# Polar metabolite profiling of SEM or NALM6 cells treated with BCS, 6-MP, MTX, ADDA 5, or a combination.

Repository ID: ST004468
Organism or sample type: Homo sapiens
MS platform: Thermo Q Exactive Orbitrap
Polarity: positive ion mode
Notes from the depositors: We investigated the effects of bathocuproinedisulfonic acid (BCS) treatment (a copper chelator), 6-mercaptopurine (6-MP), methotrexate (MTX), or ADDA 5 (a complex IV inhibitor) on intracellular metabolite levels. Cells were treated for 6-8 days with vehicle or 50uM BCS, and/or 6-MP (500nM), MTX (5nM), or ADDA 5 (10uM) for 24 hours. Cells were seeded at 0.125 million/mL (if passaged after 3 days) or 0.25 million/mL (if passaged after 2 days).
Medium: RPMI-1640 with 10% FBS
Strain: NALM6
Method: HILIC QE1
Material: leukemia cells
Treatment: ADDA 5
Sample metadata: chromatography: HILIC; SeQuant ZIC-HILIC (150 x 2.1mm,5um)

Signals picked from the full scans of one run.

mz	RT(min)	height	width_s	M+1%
147.055	8.66	1.0e5	129	-
213.159	8.66	8.5e4	16	-
89.071	8.66	8.2e4	19	-
178.108	8.69	3.2e5	15	-
135.080	8.69	2.0e5	50	-
133.079	8.69	1.0e5	8	-
124.095	8.72	2.6e5	11	-
162.082	8.72	1.6e5	11	-
124.101	8.72	1.3e5	8	-
163.097	8.72	9.9e4	11	-
124.068	8.72	8.0e4	21	-
155.092	8.77	3.4e5	47	-
149.082	8.77	2.4e5	42	-
413.021	8.77	1.3e5	142	-
309.079	8.80	3.1e5	15	-
124.123	8.80	2.9e5	18	-
152.016	8.80	1.4e5	42	-
163.073	8.80	1.3e5	27	-
131.085	8.80	1.1e5	29	-
430.037	8.82	1.1e5	15	-
92.046	8.82	8.5e4	13	-
91.724	8.82	7.1e4	24	-
88.039	8.85	5.7e5	21	-
437.092	8.85	5.3e5	13	-
530.054	8.85	4.7e5	10	-
560.078	8.85	4.5e5	11	-
475.094	8.85	4.0e5	13	-
454.118	8.85	3.9e5	8	-
298.096	8.85	3.4e5	23	-
616.171	8.85	3.3e5	10	-
691.137	8.85	3.0e5	8	-
543.024	8.85	2.9e5	11	-
710.116	8.85	2.7e5	18	-
328.123	8.85	2.1e5	13	-
376.026	8.85	2.0e5	15	-
401.139	8.85	1.3e5	23	-
428.384	8.85	1.3e5	11	-
239.148	8.85	1.3e5	34	-
272.999	8.85	1.2e5	11	-
499.062	8.85	1.2e5	6	-
123.040	8.85	1.2e5	15	-
663.452	8.85	1.1e5	15	-
139.988	8.85	1.1e5	10	-
168.068	8.85	9.0e4	10	-
199.144	8.85	8.4e4	21	-
179.081	8.85	8.2e4	16	-
197.092	8.85	6.7e4	15	-
340.080	8.88	6.6e5	11	-
139.055	8.88	6.2e5	13	-
311.094	8.88	5.5e5	10	-
324.085	8.88	4.8e5	10	-
356.075	8.88	4.8e5	13	-
308.108	8.88	3.5e5	11	-
398.082	8.88	3.4e5	8	-
489.073	8.88	3.0e5	11	46
330.072	8.88	2.8e5	5	-
488.066	8.88	2.7e5	11	-
491.089	8.88	2.6e5	10	-
505.107	8.88	2.6e5	8	-
292.113	8.88	2.5e5	10	-
162.055	8.88	2.4e5	31	-
584.145	8.88	2.3e5	11	-
140.010	8.88	1.9e5	11	-
276.119	8.88	1.6e5	10	-
156.077	8.88	1.4e5	21	-
143.034	8.88	1.3e5	23	-
336.140	8.88	1.3e5	19	-
193.008	8.88	1.2e5	13	-
195.003	8.88	1.2e5	15	-
159.076	8.88	1.2e5	34	-
144.138	8.88	1.2e5	37	-
251.185	8.88	1.2e5	40	-
343.084	8.88	1.1e5	10	-
327.089	8.88	1.1e5	11	-
261.071	8.88	1.1e5	8	-
553.999	8.88	1.0e5	13	-
475.047	8.88	9.6e4	13	-
274.103	8.88	9.6e4	19	-
283.078	8.88	9.5e4	19	-
329.061	8.88	9.2e4	18	-
147.091	8.88	9.0e4	23	-
549.032	8.88	8.4e4	13	-
244.081	8.88	7.8e4	24	-
150.026	8.88	7.3e4	23	-
252.107	8.88	7.2e4	11	-
154.990	8.88	6.4e4	13	-
173.020	8.90	4.8e5	15	-
187.023	8.90	1.4e5	26	-
126.087	8.90	1.2e5	52	-
210.196	8.90	7.1e4	16	-
518.256	8.93	4.6e5	16	32
98.984	8.93	3.7e5	13	-
721.505	8.93	3.3e5	15	41
131.118	8.93	1.9e5	37	-
370.167	8.93	1.8e5	31	-
141.138	8.93	1.0e5	10	-
270.148	8.93	9.8e4	19	-
354.227	8.93	9.1e4	8	-
279.082	8.93	8.6e4	31	-
178.159	8.93	7.3e4	19	-
